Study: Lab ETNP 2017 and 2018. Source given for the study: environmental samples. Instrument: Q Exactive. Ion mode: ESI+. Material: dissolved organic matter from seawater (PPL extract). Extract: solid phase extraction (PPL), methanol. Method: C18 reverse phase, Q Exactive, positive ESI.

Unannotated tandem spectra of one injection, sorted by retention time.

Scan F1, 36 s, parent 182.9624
large: 84.960, 113.964, 118.991, 131.974, 134.999, 141.959, 153.009, 159.969, 162.994 | medium: 90.948, 102.971, 117.990, 120.981, 137.002, 160.046, 172.978, 174.007 | small: 98.992, 105.033, 116.988, 136.001, 148.977

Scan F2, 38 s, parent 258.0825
large: 174.973, 216.951, 234.961, 258.082 | medium: 84.960, 104.107, 211.953, 252.904 | small: 102.970, 132.966, 156.962, 188.955, 192.983, 198.940, 199.008, 206.966, 210.952, 216.902, 224.909, 239.967, 240.797, 252.972

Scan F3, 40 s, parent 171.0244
large: 112.982 | medium: 171.024 | small: 75.044, 82.972, 83.086, 88.952, 89.071, 96.987, 100.112, 102.022, 105.037, 107.033, 111.055, 120.032, 126.091, 130.017, 138.043, 148.027, 153.101, 166.038

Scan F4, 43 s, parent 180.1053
large: 180.105 | medium: 96.995, 120.878 | small: 78.985, 100.024, 115.006, 117.055, 118.058, 134.013, 134.030, 157.019, 161.940, 162.091

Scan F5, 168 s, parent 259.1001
large: 81.034, 99.044, 197.081 | small: 215.119

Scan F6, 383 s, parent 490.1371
large: 454.160 | medium: 410.291, 424.150 | small: 81.070, 95.085, 109.065, 109.102, 123.081, 141.071, 143.975, 159.080, 161.097, 316.152, 388.174, 392.275, 418.185, 454.223, 469.014

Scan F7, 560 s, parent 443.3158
large: 343.227, 355.227, 425.306, 443.321 | medium: 81.070, 83.086, 93.070, 95.086, 97.065, 107.086, 109.101, 119.086, 121.101, 133.101, 145.102, 187.147, 209.134, 233.153, 263.163, 311.199, 337.216, 407.297

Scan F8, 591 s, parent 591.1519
large: 509.227, 591.151 | medium: 511.224 | small: 82.867

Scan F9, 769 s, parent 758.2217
large: 299.061, 359.029 | medium: 91.057, 149.045, 167.055, 221.085, 225.043, 239.095, 281.050, 344.977, 355.070, 415.036, 429.088 | small: 227.022, 268.978, 283.030, 285.010, 324.987, 341.018, 342.999, 373.080, 503.108
